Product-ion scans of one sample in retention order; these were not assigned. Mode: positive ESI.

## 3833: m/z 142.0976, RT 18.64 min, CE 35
70.095|4%
71.916|2%
85.115|2%
90.935|2%
96.119|7%
98.012|100%
113.066|3%
124.065|34%

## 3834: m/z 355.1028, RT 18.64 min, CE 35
113.108|9%
135.058|5%
155.108|5%
163.040|100%
174.963|4%
177.101|7%
179.143|48%
197.025|11%
215.066|13%
221.099|23%
239.102|4%
263.014|7%
266.833|3%
282.178|4%
283.271|3%
295.029|10%
295.759|4%
298.306|4%
307.195|3%
307.922|4%
309.265|10%
309.941|84%
311.157|4%
319.182|15%
320.762|5%
327.272|7%
337.141|32%
345.968|3%

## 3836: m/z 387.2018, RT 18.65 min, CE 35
123.151|8%
134.995|2%
149.107|8%
187.176|2%
189.032|7%
203.233|7%
207.144|100%
225.010|50%
231.164|3%
270.256|4%
298.035|8%
326.345|3%
328.259|2%
333.172|3%
341.270|2%
342.160|3%
351.153|40%
356.970|5%
369.064|68%
370.029|3%

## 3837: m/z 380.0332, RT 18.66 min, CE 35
311.897|100%

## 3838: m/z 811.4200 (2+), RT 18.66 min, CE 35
456.262|3%
538.380|3%
666.113|8%
666.849|5%
680.368|54%
681.441|4%
722.433|4%
723.132|12%
727.652|2%
728.570|6%
736.847|100%
737.541|28%
788.293|20%
789.001|8%
793.347|4%
794.163|9%
802.156|4%
994.386|2%
995.518|3%
1065.482|3%
1066.526|9%
1067.497|2%
1164.495|8%
1165.460|18%
1166.548|5%
1221.624|5%
1222.541|7%
1223.423|5%

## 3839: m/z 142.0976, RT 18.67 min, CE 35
60.085|12%
70.034|3%
80.026|3%
96.039|8%
98.030|100%
100.098|15%
101.129|5%
114.050|21%
124.127|48%
125.055|28%
133.134|14%
138.905|3%

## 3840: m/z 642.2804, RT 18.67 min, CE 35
269.192|7%
275.089|2%
328.077|2%
356.118|7%
374.211|11%
443.139|11%
456.206|6%
543.239|2%
587.905|2%
606.122|8%
624.144|100%

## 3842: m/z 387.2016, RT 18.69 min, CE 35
123.057|3%
135.145|10%
149.069|12%
161.116|8%
179.011|7%
189.218|7%
203.090|12%
207.138|100%
225.002|69%
231.248|4%
243.267|7%
244.256|3%
253.011|7%
270.207|14%
290.307|4%
297.354|4%
298.197|22%
321.162|6%
322.205|4%
333.187|10%
341.092|9%
342.917|9%
351.054|20%
363.812|5%
369.156|80%
372.380|8%
377.880|16%
379.208|8%

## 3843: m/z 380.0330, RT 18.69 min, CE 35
311.923|100%

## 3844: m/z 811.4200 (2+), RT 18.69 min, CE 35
308.305|2%
666.261|14%
667.186|4%
680.219|46%
680.922|22%
722.816|11%
723.466|6%
727.931|5%
728.612|3%
736.723|100%
737.439|41%
780.060|2%
788.475|27%
793.594|9%
794.524|3%
801.879|3%
802.621|3%
994.523|2%
995.426|3%
1065.483|5%
1066.446|7%
1067.472|3%
1164.481|7%
1165.536|19%
1166.599|7%
1221.617|6%
1222.544|8%
1223.537|3%

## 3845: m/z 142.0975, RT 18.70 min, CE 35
72.096|3%
97.967|100%
101.075|5%
110.088|2%
114.140|28%
124.081|52%
125.104|17%

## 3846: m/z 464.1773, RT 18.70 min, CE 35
153.072|100%
222.881|3%
241.107|4%
258.950|14%
283.811|3%
295.068|81%
302.304|16%
446.375|9%

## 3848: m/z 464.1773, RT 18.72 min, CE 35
153.147|100%
162.976|2%
222.921|2%
241.197|3%
258.853|14%
283.922|5%
284.719|13%
294.989|88%
302.279|14%
445.165|3%
446.217|8%

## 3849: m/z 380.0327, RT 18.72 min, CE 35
311.924|100%

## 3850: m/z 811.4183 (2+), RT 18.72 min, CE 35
308.245|2%
666.113|10%
666.993|3%
680.260|35%
680.999|13%
722.592|5%
723.338|10%
728.400|3%
736.963|100%
788.525|16%
793.239|4%
793.885|4%
801.853|2%
995.475|3%
1065.450|4%
1066.517|7%
1164.635|7%
1165.535|13%
1166.584|4%
1221.607|3%
1222.516|6%

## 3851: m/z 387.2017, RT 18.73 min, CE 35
137.133|7%
149.180|22%
163.173|7%
184.142|8%
185.201|18%
189.192|14%
203.096|13%
206.984|40%
224.969|47%
229.168|6%
243.184|8%
291.744|8%
309.298|9%
311.187|11%
322.019|18%
322.713|30%
325.780|10%
330.215|6%
341.168|16%
349.255|8%
350.308|8%
351.106|26%
352.339|10%
369.063|100%
369.786|17%
377.660|8%
378.794|39%
379.419|6%

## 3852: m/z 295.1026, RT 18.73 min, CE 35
97.131|5%
115.129|22%
127.067|8%
145.079|13%
162.982|13%
222.924|6%
239.913|3%
240.901|26%
249.024|100%
250.110|17%
258.877|52%
277.120|7%
278.025|2%

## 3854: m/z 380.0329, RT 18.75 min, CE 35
311.924|100%

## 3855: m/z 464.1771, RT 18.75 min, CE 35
145.001|2%
153.022|100%
163.053|5%
223.012|2%
229.283|2%
240.827|10%
258.889|17%
283.832|5%
294.987|90%
302.169|7%
313.766|2%
335.295|2%
428.252|2%
445.725|5%
446.461|13%

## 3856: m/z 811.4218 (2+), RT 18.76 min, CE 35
666.196|9%
666.875|3%
680.283|36%
680.961|13%
722.839|11%
723.553|2%
728.238|4%
736.977|100%
788.514|18%
793.627|7%
801.807|4%
802.489|2%
995.543|3%
1065.547|3%
1066.497|5%
1164.642|7%
1165.537|13%
1166.541|5%
1221.485|3%
1222.448|5%
1223.539|3%

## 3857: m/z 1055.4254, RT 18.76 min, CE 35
441.335|100%
771.365|48%
867.312|79%
907.308|22%
1011.261|39%
1037.370|36%

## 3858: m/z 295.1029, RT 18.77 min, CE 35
115.086|21%
127.093|10%
133.141|4%
145.062|7%
163.044|10%
216.787|2%
223.045|3%
240.019|5%
240.865|16%
249.067|100%
250.050|20%
258.984|46%
267.136|3%
277.155|14%
285.099|3%

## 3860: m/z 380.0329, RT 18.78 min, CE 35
311.970|100%

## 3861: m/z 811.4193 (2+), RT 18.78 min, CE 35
308.265|3%
421.239|2%
439.180|2%
456.194|3%
666.129|11%
667.036|4%
680.227|53%
680.956|20%
722.836|15%
723.714|3%
727.686|5%
728.399|2%
736.720|100%
737.423|47%
788.541|26%
793.662|16%
802.141|6%
994.409|3%
995.466|4%
1065.501|5%
1066.514|9%
1067.560|3%
1164.483|10%
1165.486|27%
1166.645|6%
1221.542|3%
1222.538|10%
1223.515|2%

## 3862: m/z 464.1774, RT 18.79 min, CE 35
145.115|4%
148.195|2%
153.153|100%
163.166|2%
223.004|6%
230.236|2%
238.176|2%
240.937|11%
259.095|13%
276.900|3%
294.932|90%
302.238|5%
307.144|5%
325.068|2%
328.253|2%
335.149|7%
386.027|5%
400.037|3%
404.195|5%
410.384|3%
415.681|3%
420.241|4%
428.320|9%
437.774|7%
439.183|2%
445.664|17%
446.341|34%
447.155|5%

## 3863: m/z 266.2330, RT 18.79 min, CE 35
166.102|11%
167.025|9%
174.055|2%
195.110|4%
200.185|2%
202.078|60%
203.132|6%
219.969|4%
230.043|2%
238.028|100%
238.975|2%
248.123|6%
251.112|3%
256.911|4%
258.161|5%

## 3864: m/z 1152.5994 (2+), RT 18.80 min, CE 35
686.994|28%
924.488|53%
926.583|28%
937.316|27%
953.475|24%
955.693|49%
1057.730|40%
1073.429|45%
1074.501|15%
1134.609|100%
1330.877|53%
1842.510|11%
1931.995|47%

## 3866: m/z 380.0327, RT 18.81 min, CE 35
311.962|100%

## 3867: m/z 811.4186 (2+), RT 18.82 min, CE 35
666.267|12%
667.098|2%
680.252|37%
680.979|11%
722.832|7%
723.549|3%
728.161|7%
736.965|100%
737.966|6%
788.460|20%
793.707|6%
802.074|2%
995.448|2%
1065.481|4%
1066.586|5%
1164.554|7%
1165.517|15%
1166.562|4%
1221.506|2%
1222.484|6%

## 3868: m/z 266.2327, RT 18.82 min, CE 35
138.037|4%
165.984|8%
167.072|12%
174.019|10%
195.075|6%
196.833|3%
202.084|37%
203.015|3%
220.130|3%
221.173|2%
223.010|4%
224.069|2%
237.976|100%
239.013|3%
248.216|7%
249.101|12%
250.991|2%

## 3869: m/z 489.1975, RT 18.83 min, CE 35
217.120|6%
245.223|16%
256.077|6%
296.042|31%
308.972|24%
326.221|13%
327.346|10%
339.079|6%
357.119|57%
358.175|25%
373.108|9%
377.269|6%
378.069|11%
410.949|6%
417.230|9%
424.828|17%
427.968|17%
428.931|86%
437.781|7%
445.503|19%
453.043|7%
459.367|9%
460.224|16%
462.193|10%
463.550|13%
471.183|100%
473.348|26%
480.570|33%

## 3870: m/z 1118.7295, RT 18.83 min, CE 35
485.305|55%
755.298|55%
817.419|22%
899.301|100%
957.425|36%
1038.380|24%

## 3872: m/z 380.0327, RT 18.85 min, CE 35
311.945|100%

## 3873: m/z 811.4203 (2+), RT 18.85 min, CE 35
308.207|3%
666.284|14%
666.918|5%
680.227|45%
680.977|15%
722.785|12%
723.416|4%
727.704|4%
728.597|3%
736.763|100%
737.482|30%
788.002|3%
788.674|25%
793.332|3%
794.091|8%
801.982|3%
994.331|2%
995.434|3%
1065.479|6%
1066.531|8%
1067.490|2%
1164.521|9%
1165.535|25%
1166.496|5%
1221.564|3%
1222.539|9%
1223.606|3%

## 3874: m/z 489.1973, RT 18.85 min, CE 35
165.120|16%
177.171|17%
181.182|11%
294.115|11%
309.127|25%
315.392|10%
327.222|53%
341.236|16%
358.102|20%
369.157|11%
379.189|17%
389.840|18%
393.424|20%
400.386|12%
401.717|10%
418.334|11%
423.349|25%
428.175|18%
429.053|39%
440.330|14%
443.179|20%
445.303|21%
453.279|19%
462.065|15%
467.756|15%
471.166|100%
472.261|27%
479.966|25%

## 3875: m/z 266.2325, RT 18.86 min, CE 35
138.124|3%
166.096|9%
167.053|9%
174.075|9%
175.004|2%
202.031|58%
237.938|100%
239.009|4%
251.248|3%
257.794|6%

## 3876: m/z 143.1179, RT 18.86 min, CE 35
69.047|3%
102.087|73%
107.106|7%
115.024|6%
120.015|5%
121.978|5%
125.094|100%
133.952|9%

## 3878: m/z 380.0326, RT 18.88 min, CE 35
311.941|100%

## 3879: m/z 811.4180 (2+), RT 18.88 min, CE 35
308.277|2%
538.156|2%
666.257|12%
666.907|4%
680.426|47%
681.352|5%
722.922|14%
723.665|4%
727.672|2%
728.524|4%
736.848|100%
737.613|25%
788.406|23%
789.165|7%
793.642|11%
794.491|3%
802.248|4%
995.565|4%
1065.479|4%
1066.526|7%
1164.507|7%
1165.505|16%
1166.447|4%
1221.579|3%
1222.512|7%
1223.519|3%

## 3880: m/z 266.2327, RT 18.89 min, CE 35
166.041|10%
167.034|4%
174.000|5%
194.860|5%
201.999|57%
203.142|2%
223.043|3%
237.967|100%
239.064|2%
247.873|5%
248.849|5%
250.913|5%
257.067|8%
257.819|9%

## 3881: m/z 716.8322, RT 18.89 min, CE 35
340.226|24%
400.809|27%
406.081|12%
445.347|24%
453.140|34%
459.511|10%
490.484|22%
506.151|19%
552.433|60%
553.371|100%
554.478|40%
555.444|11%
575.118|25%
581.396|13%
589.114|13%
594.727|33%
612.258|13%
620.254|15%
629.334|28%
633.618|10%
636.207|12%
639.636|13%
645.213|13%
671.239|35%
684.544|16%
689.755|31%
698.204|38%
699.148|28%

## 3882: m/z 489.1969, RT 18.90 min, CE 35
147.151|8%
165.035|11%
187.142|17%
214.166|11%
245.171|22%
303.229|8%
309.367|36%
313.202|13%
328.404|12%
329.405|8%
333.027|16%
335.397|9%
337.122|9%
339.904|20%
341.116|12%
358.125|100%
359.377|19%
360.257|23%
389.054|8%
399.253|12%
402.266|19%
423.176|12%
424.160|8%
424.941|9%
429.208|52%
470.993|74%
471.895|31%
474.427|8%

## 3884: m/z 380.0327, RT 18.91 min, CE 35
311.914|100%

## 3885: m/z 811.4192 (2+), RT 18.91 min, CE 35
666.232|11%
666.913|3%
671.530|3%
680.241|47%
680.958|13%
722.832|13%
723.655|4%
728.187|6%
736.768|100%
737.430|31%
788.330|18%
789.099|7%
793.199|4%
794.066|8%
801.801|3%
994.401|2%
995.342|3%
1065.396|5%
1066.441|7%
1067.382|2%
1164.588|7%
1165.580|21%
1166.593|4%
1221.477|4%
1222.496|8%
1223.488|3%

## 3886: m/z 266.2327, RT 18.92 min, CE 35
138.146|3%
166.071|13%
167.133|7%
173.996|9%
175.044|3%
178.194|2%
195.181|7%
201.990|62%
203.137|2%
206.095|3%
220.233|2%
222.250|6%
232.138|3%
237.907|100%
238.963|4%
249.232|2%
251.015|2%
257.958|9%

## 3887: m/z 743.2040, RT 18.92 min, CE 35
303.108|100%
386.940|3%
435.001|5%
447.190|3%
448.852|6%
465.058|13%
530.752|4%
596.951|10%
610.962|29%
655.983|4%
693.565|3%
699.103|2%
708.795|3%
725.304|2%

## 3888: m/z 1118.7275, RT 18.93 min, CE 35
471.049|44%
672.380|15%
908.328|31%
920.510|34%
938.293|20%
954.141|47%
987.631|11%
1068.104|100%
1085.995|12%

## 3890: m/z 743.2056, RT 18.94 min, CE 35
303.015|100%
435.017|7%
449.194|2%
465.006|11%
579.105|2%
581.129|3%
593.236|2%
596.964|14%
610.903|19%
724.984|4%

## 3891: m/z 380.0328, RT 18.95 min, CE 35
311.958|100%

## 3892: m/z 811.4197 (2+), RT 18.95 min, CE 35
308.218|2%
456.274|2%
666.295|13%
667.055|2%
671.730|2%
680.258|52%
680.976|15%
722.750|9%
723.508|8%
727.743|4%
728.488|4%
736.783|100%
737.580|37%
788.533|23%
793.743|8%
802.110|3%
995.387|5%
1065.401|4%
1066.349|8%
1067.335|2%
1164.686|13%
1165.549|21%
1166.506|3%
1221.737|5%
1222.616|7%
1223.598|3%

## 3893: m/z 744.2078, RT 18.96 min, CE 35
303.118|80%
304.111|100%
315.145|8%
344.868|19%
379.287|8%
434.946|12%
448.040|9%
449.240|13%
464.938|18%
466.107|25%
489.136|15%
495.995|12%
537.912|9%
554.061|10%
579.891|15%
595.969|18%
609.144|8%
610.768|11%
611.720|30%
622.095|10%
622.801|12%
629.190|32%
639.736|16%
661.062|8%
685.425|11%
713.689|17%
726.226|17%
728.457|11%

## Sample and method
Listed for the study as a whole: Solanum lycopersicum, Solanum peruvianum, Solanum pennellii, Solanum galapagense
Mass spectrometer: LTQ-FT (Thermo Fisher Scientific)
Sample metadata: tissue: fruit; cultivar: Furikoma; organism: Solanum lycopersicum
Title: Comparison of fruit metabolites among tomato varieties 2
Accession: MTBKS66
